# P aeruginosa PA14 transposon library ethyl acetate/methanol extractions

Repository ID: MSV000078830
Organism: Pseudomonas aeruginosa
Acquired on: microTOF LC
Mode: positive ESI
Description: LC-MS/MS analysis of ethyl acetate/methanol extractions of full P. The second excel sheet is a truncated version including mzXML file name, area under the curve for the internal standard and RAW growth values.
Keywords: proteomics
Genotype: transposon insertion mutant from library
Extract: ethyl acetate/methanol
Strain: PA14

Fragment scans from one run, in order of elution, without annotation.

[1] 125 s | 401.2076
70.0647,9.0;
98.0581,10.0;
116.0714,20.9;
159.0783,100.0;
160.0772,9.7;
187.0693,47.8;
188.0781,7.3;
197.1302,8.0;
203.0963,7.4;
215.1329,11.1;
229.1152,10.0;
241.1195,9.7;
258.1441,8.1;
320.3247,8.6

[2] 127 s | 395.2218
70.0636,12.5;
110.0708,63.8;
155.0932,72.0;
197.1303,42.0;
198.1297,10.6;
217.1197,34.0;
221.1031,15.9;
249.0975,36.4;
266.1262,100.0;
296.1605,8.8;
300.1458,9.1;
328.1410,9.3;
345.1700,11.3;
363.1761,10.9

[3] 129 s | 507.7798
70.0632,14.9;
110.0714,29.2;
155.0935,16.2;
181.0979,18.3;
191.0811,16.0;
208.1084,15.4;
217.1187,100.0;
266.1248,42.3;
314.1715,62.5;
345.1670,21.9;
346.1553,22.4;
363.1786,39.0;
473.2249,18.0;
474.2075,36.5

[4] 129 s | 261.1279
70.0636,15.1;
91.0519,20.4;
98.0605,26.8;
107.0493,100.0;
113.0715,17.3;
114.0541,15.3;
118.0733,10.0;
119.0494,13.6;
120.0787,13.9;
136.0773,50.8;
154.0705,62.8;
155.0810,28.0;
193.0992,10.0;
261.1273,22.9

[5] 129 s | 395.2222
86.0930,10.4;
110.0710,47.3;
136.0752,19.5;
155.0926,88.7;
166.0644,12.8;
217.1185,19.0;
248.1107,10.1;
249.0994,23.8;
266.1266,100.0;
267.1252,24.6;
314.1828,11.2;
328.1435,11.5;
329.1315,9.6;
363.1716,12.9

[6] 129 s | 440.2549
167.0785,34.5;
171.0807,35.5;
183.1467,33.6;
184.1063,27.7;
195.0798,34.0;
196.0607,28.1;
211.1409,44.0;
212.1058,93.4;
229.1552,100.0;
244.1691,20.0;
264.1351,19.6;
310.1397,22.6;
325.1866,21.1;
327.1657,30.9

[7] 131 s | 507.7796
110.0693,32.7;
155.0913,27.0;
191.0799,22.5;
217.1163,100.0;
235.1219,21.8;
237.1169,19.4;
266.1250,44.7;
314.1736,42.5;
328.1795,20.4;
345.1681,37.0;
346.1562,44.1;
363.1779,51.3;
473.2235,27.0;
474.2067,33.0

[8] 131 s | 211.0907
97.0569,2.1;
166.0592,2.6;
167.0564,3.0;
168.0685,64.1;
169.0753,11.5;
179.0604,31.2;
180.0629,3.3;
181.0765,5.7;
182.0866,3.4;
183.0900,28.1;
194.0837,2.4;
196.0614,27.1;
197.0701,100.0;
198.0733,7.9

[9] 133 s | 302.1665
70.0633,86.5;
72.0811,22.9;
84.0441,44.8;
136.0764,100.0;
137.0744,25.6;
147.0733,28.3;
169.1339,55.2;
197.1263,75.8;
227.0983,55.2;
233.1332,92.2;
234.1271,28.0;
236.1371,39.1;
244.1274,63.6;
261.1204,27.3

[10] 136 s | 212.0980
78.0311,2.4;
84.0433,2.4;
138.1278,5.0;
140.0522,6.9;
154.0757,2.7;
168.0695,66.8;
169.0734,10.5;
179.0617,25.8;
182.0887,4.1;
183.0921,25.2;
184.0927,3.6;
196.0629,30.6;
197.0713,100.0;
198.0758,14.3

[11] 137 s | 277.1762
70.0636,49.7;
84.0425,16.1;
86.0961,37.5;
130.0516,24.8;
147.0756,29.5;
169.1325,42.6;
183.1499,100.0;
184.1524,16.9;
197.1314,13.7;
211.1433,50.5;
212.1452,17.2;
227.1056,13.3;
244.1303,25.0;
264.2039,19.8

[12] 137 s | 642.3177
157.0610,12.9;
184.1130,12.4;
195.0827,13.7;
212.1045,100.0;
213.1015,13.2;
215.1409,13.4;
230.1151,11.5;
244.1310,27.2;
310.1394,14.5;
316.1550,13.4;
327.1687,58.3;
328.1759,20.4;
329.2266,11.4;
331.1619,19.8

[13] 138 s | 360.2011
70.0605,18.6;
104.0548,12.5;
120.0766,30.1;
160.0929,9.2;
181.0883,19.6;
201.1218,24.2;
213.1180,9.4;
216.9840,9.7;
229.1576,100.0;
230.1537,34.7;
238.9980,9.2;
247.1166,11.0;
263.1470,9.7;
340.6582,10.7

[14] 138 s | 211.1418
98.0580,3.0;
109.0682,3.1;
119.0591,3.8;
128.0628,3.2;
153.0573,5.6;
168.0669,43.5;
169.0717,15.1;
176.0279,3.0;
179.0596,21.6;
182.0880,4.0;
183.0900,34.4;
196.0636,29.1;
197.0718,100.0;
198.0681,15.5

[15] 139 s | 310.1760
70.0630,23.5;
104.0518,8.9;
120.0798,24.5;
129.1035,14.4;
147.1143,37.3;
153.1028,12.8;
172.0421,12.0;
184.0841,10.7;
217.1342,52.8;
226.1510,12.4;
227.1453,11.5;
244.1673,100.0;
245.1593,18.6;
300.1815,10.1

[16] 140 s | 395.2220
70.0645,10.5;
110.0711,66.9;
111.0704,12.6;
147.1087,12.7;
155.0918,84.6;
199.1063,11.0;
211.1445,13.7;
217.1182,31.5;
235.1167,10.6;
249.0982,33.9;
250.1032,11.6;
266.1262,100.0;
267.1193,10.8;
363.1749,11.7

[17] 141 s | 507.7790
155.0955,20.9;
191.0856,31.5;
195.1135,20.2;
215.1383,51.5;
217.1184,100.0;
235.1203,19.9;
244.1615,36.7;
265.1183,25.9;
266.1251,46.6;
312.1899,56.6;
314.1715,75.6;
346.1498,21.4;
363.1769,37.4;
474.2106,50.2

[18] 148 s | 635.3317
157.0959,4.3;
181.0954,6.4;
196.0601,6.1;
209.0933,7.3;
211.1461,6.9;
217.1187,46.1;
244.1297,9.6;
294.1840,11.6;
314.1731,100.0;
315.1776,17.3;
341.1814,13.4;
342.1876,7.8;
391.2355,5.4;
419.2325,4.3

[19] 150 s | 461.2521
70.0640,13.6;
101.0704,4.4;
157.0975,38.7;
158.1059,3.2;
169.1361,4.9;
197.1328,3.7;
205.0997,17.5;
229.1545,100.0;
230.1591,11.3;
233.1062,2.9;
263.1384,26.1;
264.1389,6.1;
360.1925,24.4;
361.1925,3.4

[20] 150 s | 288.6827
84.0784,10.8;
110.0709,100.0;
116.0714,11.2;
138.0706,13.7;
160.0526,9.7;
178.1315,59.2;
179.1366,8.5;
180.1362,13.1;
193.1329,12.7;
223.1601,39.3;
224.1566,14.2;
234.1288,13.1;
251.1537,23.9;
252.1535,13.5

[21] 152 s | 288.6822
70.0646,31.2;
86.0935,21.3;
93.0429,14.5;
110.0702,100.0;
116.0709,16.6;
161.1062,9.3;
165.0256,11.8;
178.1323,66.9;
179.1396,10.7;
195.0782,9.3;
206.1195,8.6;
223.1555,70.7;
251.1460,20.4;
252.0967,26.4

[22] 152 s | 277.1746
70.0656,30.2;
86.0966,61.6;
125.0730,29.0;
167.0822,99.8;
167.1534,25.0;
183.1504,26.6;
184.1122,27.2;
195.0760,20.7;
211.1462,30.2;
212.1044,100.0;
220.1432,23.5;
229.1589,31.8;
239.1350,43.3;
264.1319,26.4

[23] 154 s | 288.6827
70.0614,16.3;
86.0870,9.0;
95.0570,13.2;
110.0727,100.0;
116.0719,34.7;
138.0694,8.3;
178.1340,86.8;
179.1307,16.3;
206.1288,12.0;
223.1553,92.5;
224.1573,11.7;
234.1216,8.4;
251.1504,30.2;
252.1537,11.7

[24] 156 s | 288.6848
70.0648,6.0;
86.0942,6.8;
95.0597,6.7;
110.0719,99.4;
111.0710,5.3;
116.0723,33.0;
138.0677,6.6;
178.1334,100.0;
179.1369,8.9;
206.1304,11.7;
207.1297,7.2;
223.1558,74.5;
224.1572,12.3;
251.1504,22.0

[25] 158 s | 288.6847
70.0637,13.1;
93.0442,8.9;
95.0606,13.4;
110.0715,90.8;
116.0701,15.7;
120.0836,6.3;
178.1351,77.4;
179.1375,9.5;
206.1252,12.2;
207.1293,5.9;
223.1557,100.0;
224.1558,5.4;
235.1215,6.8;
251.1514,37.9

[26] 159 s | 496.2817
108.0520,9.2;
183.0737,10.8;
183.1482,43.4;
185.1668,11.1;
206.1286,9.8;
211.1397,12.7;
227.0985,10.6;
239.2049,10.8;
266.1137,100.0;
267.1081,13.0;
283.1023,14.1;
328.2205,15.4;
351.2007,42.8;
363.6566,12.5

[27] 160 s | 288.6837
84.0783,13.6;
86.0967,8.9;
95.0580,14.0;
110.0705,100.0;
116.0719,32.3;
123.0563,8.2;
178.1339,28.9;
179.1317,8.0;
195.0885,6.3;
206.1286,15.0;
223.1556,75.8;
224.1553,7.1;
234.1329,8.0;
251.1483,13.0

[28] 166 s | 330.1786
70.0641,37.4;
72.0796,21.8;
84.0431,36.4;
120.0824,49.9;
141.1023,83.2;
152.0972,21.0;
169.0979,54.4;
183.1113,48.9;
217.1339,96.0;
227.1027,27.1;
245.1273,43.4;
270.1575,38.4;
298.1533,100.0;
316.1631,18.4

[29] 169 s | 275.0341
91.0494,94.7;
123.0166,89.2;
148.1001,86.5;
156.1098,73.0;
166.9967,56.8;
172.0757,70.3;
202.0403,78.4;
206.0006,83.8;
214.0552,70.3;
228.1373,100.0;
230.1248,86.5;
234.0185,67.6;
234.9457,83.8;
258.1486,62.2

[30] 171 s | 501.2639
155.0792,16.7;
159.0865,14.0;
183.1460,23.7;
217.1345,33.3;
230.1142,100.0;
240.1723,15.0;
245.1253,32.0;
251.1510,13.3;
252.1289,25.7;
261.1211,48.7;
263.1336,17.0;
318.1452,24.3;
337.2288,21.3;
338.2103,16.7

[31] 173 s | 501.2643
70.0647,19.2;
155.0836,40.2;
183.1480,38.4;
213.0883,29.0;
217.1367,26.5;
229.0960,16.4;
230.1166,100.0;
233.1271,18.7;
240.1760,25.2;
252.1398,29.5;
261.1223,24.0;
301.1974,23.2;
337.2201,52.5;
365.2227,18.2

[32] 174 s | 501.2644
70.0631,14.9;
120.0817,11.4;
136.0749,22.3;
155.0816,25.1;
183.1501,23.3;
204.1404,12.8;
213.0876,32.0;
217.1360,18.3;
230.1136,100.0;
233.1291,20.9;
240.1703,12.4;
252.1347,15.5;
261.1258,20.3;
337.2241,23.4

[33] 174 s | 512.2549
120.0804,25.7;
136.0745,93.3;
147.0461,46.5;
213.0844,31.2;
217.1330,100.0;
229.1547,23.8;
230.1182,45.4;
233.1306,30.9;
261.1233,26.8;
284.1383,21.9;
300.1418,20.4;
309.1628,40.5;
359.2004,30.5;
501.2823,31.2

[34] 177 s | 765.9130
127.0889,12.9;
155.0795,10.9;
203.1016,7.0;
229.1568,100.0;
245.1222,7.4;
274.1532,7.6;
302.1566,9.6;
337.2273,11.2;
365.2158,16.8;
400.2011,7.6;
441.2027,6.6;
530.2946,7.7;
531.2917,7.9;
604.2909,7.6

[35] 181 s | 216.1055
154.0619,21.8;
159.0639,26.9;
170.0566,44.2;
171.0739,34.0;
172.0766,23.1;
174.0906,20.1;
182.1006,20.1;
183.0691,26.5;
184.0751,54.4;
186.0542,23.1;
187.0625,16.0;
198.0912,100.0;
199.0952,47.9;
216.1021,60.2

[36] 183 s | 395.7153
70.0659,44.9;
120.0805,48.4;
127.0838,23.3;
136.0739,72.0;
147.0471,31.8;
155.0802,74.5;
199.1225,24.2;
217.1320,100.0;
229.1530,75.1;
233.1251,37.6;
245.1295,81.8;
261.1245,88.9;
262.1276,22.6;
390.1774,23.6

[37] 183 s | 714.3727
147.0768,18.8;
155.0807,17.6;
163.0176,9.3;
210.1196,9.5;
227.1104,13.6;
229.1556,11.3;
230.1152,11.1;
244.1313,100.0;
245.1259,19.1;
385.2019,12.3;
433.0915,9.3;
471.6935,9.3;
537.7438,9.8;
668.4103,12.3

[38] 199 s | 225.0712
128.0543,3.3;
152.0516,6.5;
154.0530,3.7;
170.0581,7.6;
171.0503,5.0;
179.0584,100.0;
180.0669,51.9;
181.0703,3.7;
182.0747,3.0;
197.0767,4.1;
207.0546,30.5;
208.0632,4.2;
212.0601,8.3;
225.0674,9.7

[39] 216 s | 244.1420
130.0692,32.8;
145.0519,23.1;
146.0623,23.1;
147.0624,19.6;
154.0732,13.5;
158.0590,35.4;
159.0680,100.0;
162.0586,22.2;
172.0800,36.3;
175.0633,11.9;
183.0652,14.1;
184.0729,23.8;
185.0772,21.2;
242.1510,22.8

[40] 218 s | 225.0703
152.0495,7.4;
153.0484,3.0;
170.0600,2.8;
171.0547,3.3;
179.0619,100.0;
180.0652,20.1;
197.0711,5.8;
207.0566,31.3;
208.0586,6.2

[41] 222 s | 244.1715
159.0672,35.1;
160.0757,7.7;
163.0584,3.0;
168.0859,3.5;
172.0741,18.1;
173.0800,10.8;
174.0508,3.4;
175.0655,4.1;
184.0739,17.3;
186.0892,3.3;
199.0977,3.1;
214.1114,3.0;
242.1566,8.6;
244.1702,100.0

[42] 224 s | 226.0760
152.0464,7.7;
153.0483,6.7;
156.0620,2.2;
170.0647,4.8;
179.0602,100.0;
180.0693,86.5;
181.0726,11.2;
184.0676,3.5;
185.0715,2.5;
207.0544,16.1;
208.0619,6.9;
209.0583,5.1;
212.0576,14.7

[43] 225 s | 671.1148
111.0676,2.4;
116.0667,2.5;
158.1151,3.0;
190.0351,3.2;
246.0010,15.6;
247.0048,2.8;
247.9991,3.8;
257.0438,2.4;
269.0869,3.5;
303.0609,3.2;
347.0483,100.0;
348.0467,13.7;
349.0485,9.5;
350.0237,2.6

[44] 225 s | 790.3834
128.0542,3.5;
172.0380,4.8;
190.0293,5.8;
224.0258,2.3;
325.0669,100.0;
326.0696,23.9;
327.0588,11.0

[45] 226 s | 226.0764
152.0498,2.7;
153.0537,4.8;
171.0625,2.5;
179.0607,75.0;
180.0672,100.0;
181.0749,13.8;
184.0597,6.3;
207.0558,9.6;
208.0616,5.3;
212.0584,9.7

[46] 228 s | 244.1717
130.0656,3.2;
159.0678,27.5;
160.0700,6.0;
162.0522,4.0;
172.0738,17.0;
173.0835,3.1;
174.0587,3.4;
175.0609,3.8;
176.0641,3.6;
184.0735,10.0;
185.0825,4.5;
186.0825,3.7;
242.1553,6.0;
244.1689,100.0

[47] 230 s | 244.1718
130.0677,4.7;
147.0681,2.0;
159.0681,51.3;
160.0724,6.3;
162.0529,2.1;
168.0793,2.5;
172.0745,19.8;
173.0846,3.0;
175.0623,6.2;
184.0752,15.8;
185.0802,4.0;
186.0902,5.3;
242.1552,8.4;
244.1702,100.0

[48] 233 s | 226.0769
153.0527,2.7;
179.0610,37.6;
180.0685,100.0;
181.0728,14.6;
184.0616,2.3;
207.0593,3.1;
208.0611,3.8;
212.0567,9.4

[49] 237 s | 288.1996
158.0575,2.5;
159.0670,25.7;
160.0743,7.8;
172.0745,9.4;
184.0757,5.4;
186.0901,3.6;
198.0909,5.1;
199.0982,2.5;
270.1845,100.0;
271.1891,15.2;
286.1786,2.2

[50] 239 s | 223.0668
153.0550,4.7;
179.0592,35.4;
180.0673,100.0;
183.0530,2.5;
184.0622,3.7;
208.0633,5.1;
212.0593,13.5

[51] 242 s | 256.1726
134.0089,21.9;
146.0572,67.0;
158.0430,18.9;
159.0675,64.1;
162.0560,32.5;
168.0858,20.9;
172.0821,56.8;
175.0608,100.0;
176.0703,32.5;
184.0728,96.6;
185.0802,53.4;
186.0588,80.6;
188.0655,30.6;
216.9278,20.4

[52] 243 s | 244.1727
130.0636,1.7;
158.0637,2.1;
159.0676,48.8;
160.0725,4.8;
168.0804,2.2;
172.0768,15.7;
173.0790,4.7;
175.0638,4.2;
184.0765,28.6;
185.0825,14.3;
186.0856,6.4;
200.1061,1.4;
242.1541,25.2;
244.1705,100.0

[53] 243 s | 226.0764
154.0672,5.9;
155.0603,2.1;
179.0596,54.1;
180.0673,100.0;
181.0730,24.5;
182.0834,2.6;
183.0566,3.0;
184.0605,7.8;
185.0580,2.2;
197.0727,3.8;
212.0590,11.5

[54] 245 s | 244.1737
158.0588,1.4;
159.0689,46.0;
160.0719,5.6;
172.0759,15.7;
173.0801,3.2;
184.0753,1.1;
186.0867,1.0;
244.1707,100.0

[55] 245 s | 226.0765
85.0632,3.4;
153.0526,3.2;
157.0670,3.4;
166.9638,3.3;
171.0437,3.6;
178.0635,3.5;
179.0594,57.3;
180.0668,100.0;
181.0731,22.3;
183.0567,3.4;
197.0791,3.4;
207.0543,17.0;
208.0680,3.8;
212.0574,13.8

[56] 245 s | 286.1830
146.0594,13.6;
158.0591,12.4;
159.0623,13.8;
160.0877,8.6;
172.0778,16.1;
174.0547,12.7;
175.0614,27.6;
184.0769,20.1;
186.0566,18.1;
188.0665,8.1;
198.0915,8.6;
212.0692,8.6;
270.1799,11.8;
286.1808,100.0

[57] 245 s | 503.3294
159.0647,5.8;
211.0815,2.5;
241.1808,3.7;
242.1610,3.0;
243.1547,2.9;
244.1682,100.0;
245.1740,19.9;
258.1831,2.5;
260.1657,41.4;
261.1602,12.0;
310.0949,3.0;
354.0699,2.1;
360.6609,3.3;
391.8986,3.2

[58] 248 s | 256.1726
146.0556,11.2;
159.0652,100.0;
162.0546,25.2;
172.0764,33.1;
173.0889,8.4;
175.0618,43.2;
176.0702,10.8;
184.0766,31.1;
185.0839,11.5;
186.0617,21.3;
189.0729,12.1;
199.0908,8.0;
202.0842,20.0;
256.1710,42.7

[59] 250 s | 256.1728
146.0623,11.8;
147.0701,10.5;
159.0664,44.5;
172.0748,23.7;
174.0505,23.0;
175.0620,81.0;
184.0769,69.0;
185.0814,26.7;
186.0559,100.0;
188.0707,26.7;
198.1032,15.0;
200.0699,15.9;
212.1012,10.7;
256.1700,32.5

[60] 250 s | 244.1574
146.0592,9.6;
158.0589,11.1;
159.0683,82.2;
160.0686,9.9;
172.0721,16.3;
173.0804,7.8;
175.0614,9.3;
186.0540,100.0;
187.0624,7.8;
188.0663,9.9;
189.0728,12.4;
200.0969,10.2;
202.0854,16.9;
226.2445,9.0

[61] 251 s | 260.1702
130.0645,1.2;
146.0605,7.6;
147.0670,8.4;
159.0661,1.4;
175.0642,56.5;
176.0672,5.8;
188.0711,7.8;
189.0764,2.0;
258.1806,1.3;
260.1670,100.0

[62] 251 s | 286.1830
158.0614,13.1;
159.0681,40.1;
160.0753,15.4;
162.0536,11.7;
172.0755,12.8;
175.0620,15.4;
183.0668,14.0;
184.0748,26.5;
185.0858,18.4;
186.0608,19.4;
198.0885,29.7;
199.0963,15.5;
212.1041,10.5;
286.1803,100.0

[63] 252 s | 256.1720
146.0591,52.4;
158.0602,22.6;
159.0672,58.2;
160.0687,14.5;
172.0763,38.5;
173.0792,12.4;
175.0612,92.1;
184.0760,68.5;
185.0826,36.2;
186.0552,100.0;
187.0648,18.6;
188.0720,31.3;
202.0856,17.2;
256.1702,56.7

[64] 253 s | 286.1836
146.0609,12.4;
158.0626,8.8;
159.0664,13.7;
160.0769,8.8;
162.0551,14.1;
172.0742,17.7;
175.0607,21.2;
183.0642,18.5;
184.0771,28.6;
186.0579,18.2;
188.0700,15.1;
198.0898,36.0;
212.1031,10.3;
286.1809,100.0

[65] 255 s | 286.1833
130.0688,9.3;
158.0612,15.9;
159.0668,19.1;
160.0737,13.5;
162.0560,9.4;
172.0743,9.5;
183.0689,12.7;
184.0766,33.3;
185.0839,10.0;
186.0568,13.6;
198.0948,40.8;
199.0938,11.7;
270.1832,9.4;
286.1807,100.0

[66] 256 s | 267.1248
101.9590,38.8;
119.0036,21.6;
145.0496,28.8;
159.0678,87.8;
172.0746,100.0;
184.0738,64.7;
185.0798,33.8;
188.0667,26.6;
196.0825,21.6;
198.0919,33.8;
210.0869,25.9;
211.0974,26.6;
248.0798,25.9;
255.0693,21.6

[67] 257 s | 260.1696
146.0596,6.9;
147.0672,10.7;
159.0662,1.7;
174.0572,1.5;
175.0638,63.4;
176.0667,6.6;
186.0561,3.4;
188.0709,8.6;
189.0772,2.8;
258.1741,1.8;
260.1659,100.0

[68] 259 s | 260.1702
146.0601,11.1;
147.0677,18.1;
174.0556,2.7;
175.0638,100.0;
176.0666,10.0;
186.0553,6.0;
188.0709,12.8;
189.0761,4.3;
258.1797,5.8

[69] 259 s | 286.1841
146.0592,10.9;
158.0615,18.6;
159.0677,21.1;
162.0561,8.9;
172.0782,12.5;
174.0569,10.7;
175.0625,9.9;
183.0675,25.0;
184.0762,54.4;
185.0827,9.3;
186.0575,17.4;
198.0902,66.4;
199.0943,15.8;
286.1808,100.0

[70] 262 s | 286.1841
156.0756,6.4;
158.0582,6.3;
159.0670,21.2;
162.0530,8.3;
175.0638,8.3;
183.0687,9.0;
184.0738,36.0;
185.0863,15.1;
198.0904,39.9;
199.0987,7.3;
200.0732,10.5;
202.0851,6.8;
240.1418,9.1;
286.1809,100.0

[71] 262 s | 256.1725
146.0601,30.3;
147.0683,10.3;
159.0680,57.5;
160.0686,8.0;
168.0837,13.8;
172.0764,38.8;
173.0804,7.8;
174.0524,7.1;
175.0630,100.0;
184.0742,40.5;
185.0818,38.4;
186.0567,83.7;
188.0682,32.7;
198.0931,6.8

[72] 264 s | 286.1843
146.0576,7.6;
158.0629,9.4;
159.0675,27.5;
162.0543,11.7;
172.0741,19.2;
183.0681,21.0;
184.0752,54.2;
185.0819,16.7;
188.0719,7.5;
198.0919,68.6;
199.0949,9.7;
212.1059,8.8;
226.1217,8.3;
286.1809,100.0

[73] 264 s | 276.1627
146.0608,7.6;
147.0667,12.1;
159.0674,16.9;
160.0735,3.1;
162.0549,4.4;
174.0587,3.3;
175.0621,64.8;
176.0661,11.7;
186.0905,7.1;
188.0694,21.2;
200.1015,2.7;
202.0872,13.8;
274.1802,100.0;
276.1587,29.3

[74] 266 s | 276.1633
146.0598,11.4;
147.0653,15.1;
159.0659,7.7;
160.0731,3.9;
174.0596,2.7;
175.0625,97.7;
176.0654,11.0;
186.0888,2.7;
188.0703,20.5;
189.0760,8.8;
202.0863,15.4;
273.2020,7.5;
274.1807,100.0;
276.1610,29.9

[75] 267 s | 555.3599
173.0806,9.4;
198.0950,10.2;
206.0647,9.4;
212.1107,8.6;
214.0926,8.6;
270.1862,79.3;
271.1930,20.9;
272.2021,42.4;
273.2106,9.6;
274.2136,11.3;
286.1811,100.0;
287.1806,14.7;
288.1937,11.3;
314.1600,8.9

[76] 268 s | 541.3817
185.0837,4.0;
270.1857,100.0;
271.1893,17.2;
272.1999,57.0;
273.2052,12.0;
286.1820,2.0

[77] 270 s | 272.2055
130.0637,1.2;
158.0611,1.5;
159.0694,43.4;
160.0723,4.5;
168.0811,3.8;
172.0769,22.1;
173.0813,4.5;
175.0627,2.1;
184.0768,31.6;
185.0828,14.7;
186.0892,6.3;
198.0906,2.6;
270.1869,44.1;
272.2026,100.0

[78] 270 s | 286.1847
158.0596,19.1;
159.0681,94.9;
162.0560,19.8;
172.0765,33.6;
175.0637,15.1;
183.0679,12.7;
184.0744,39.2;
185.0787,13.7;
186.0879,28.9;
198.0910,52.7;
199.0960,15.6;
212.1059,12.2;
284.1994,12.3;
286.1811,100.0

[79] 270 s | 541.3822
185.0807,3.1;
270.1865,100.0;
271.1899,18.6;
272.2017,78.7;
273.2042,10.0;
286.1811,2.3

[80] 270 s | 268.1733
158.0621,2.2;
159.0681,25.0;
160.0750,2.7;
168.0805,12.5;
172.0758,15.6;
173.0822,2.9;
184.0766,100.0;
185.0840,40.6;
186.0906,9.4;
198.0918,9.4

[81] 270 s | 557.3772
184.0758,4.7;
216.1025,4.4;
258.1488,3.8;
270.1842,100.0;
271.1899,9.1;
272.2012,82.8;
273.2062,10.5;
284.1978,15.4;
286.1804,48.8;
287.1816,17.1;
288.1925,38.4;
289.1927,11.3;
385.0519,6.0;
405.7347,3.9

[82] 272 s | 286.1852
158.0594,13.8;
159.0686,43.8;
160.0733,6.9;
162.0549,10.8;
172.0760,18.0;
183.0691,13.3;
184.0761,49.3;
185.0823,14.4;
186.0825,10.3;
198.0918,56.3;
199.0964,10.0;
212.1079,7.4;
284.2006,7.1;
286.1822,100.0

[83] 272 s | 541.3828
270.1859,100.0;
271.1888,13.6;
272.2010,80.7;
273.2039,11.8;
286.1809,2.3

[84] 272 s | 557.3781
172.0758,5.7;
174.0568,2.9;
185.0802,2.2;
270.1851,64.2;
271.1912,9.0;
272.2009,70.8;
273.2060,9.0;
284.1999,5.9;
285.2068,3.3;
286.1803,100.0;
287.1819,19.5;
288.1968,34.2;
289.2001,4.0

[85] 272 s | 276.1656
146.0587,6.2;
147.0654,11.8;
159.0665,10.9;
160.0718,31.1;
161.0735,6.7;
172.0770,4.0;
173.0793,10.9;
174.0818,9.6;
175.0626,44.9;
176.0684,9.9;
188.0678,21.2;
189.0784,5.1;
273.2052,62.5;
274.1890,100.0

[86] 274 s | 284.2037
146.0586,16.8;
158.0586,30.1;
159.0680,86.4;
160.0744,31.8;
162.0553,16.4;
172.0767,43.3;
174.0553,13.0;
175.0640,38.9;
184.0768,100.0;
186.0609,32.2;
188.0711,21.5;
198.0936,72.5;
212.1059,15.5;
284.2006,67.8

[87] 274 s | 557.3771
270.1855,100.0;
271.1898,16.5;
272.2002,71.0;
273.2054,10.9;
274.2042,4.0;
284.2033,9.3;
286.1811,33.3;
287.1818,4.5;
288.1935,95.6;
289.2025,3.9;
317.1954,2.8;
422.4008,2.7;
438.1871,2.8;
515.4107,3.3

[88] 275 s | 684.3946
270.1854,100.0;
271.1888,11.1;
272.2023,87.9;
273.2050,8.2

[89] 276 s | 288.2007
158.0590,5.2;
159.0682,49.1;
160.0724,5.4;
162.0556,10.9;
172.0750,15.9;
173.0807,3.2;
175.0622,3.9;
176.0688,3.8;
184.0746,2.3;
186.0905,13.6;
200.1016,2.5;
270.1832,2.3;
286.1809,7.3;
288.1974,100.0

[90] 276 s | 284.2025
146.0588,15.2;
158.0634,11.9;
159.0671,66.0;
160.0722,19.1;
172.0759,25.6;
173.0787,11.4;
175.0623,40.5;
184.0746,37.6;
186.0577,32.7;
188.0704,16.7;
198.0911,37.9;
199.0919,9.0;
202.0856,9.7;
284.2001,100.0

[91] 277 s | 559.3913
162.0587,6.0;
169.1038,3.3;
198.0825,3.5;
270.1853,71.0;
271.1901,10.9;
272.2029,74.3;
273.2009,23.8;
274.1804,4.6;
284.2000,6.7;
285.1973,8.0;
286.1748,5.2;
288.1976,100.0;
289.2003,11.0;
290.2094,3.7
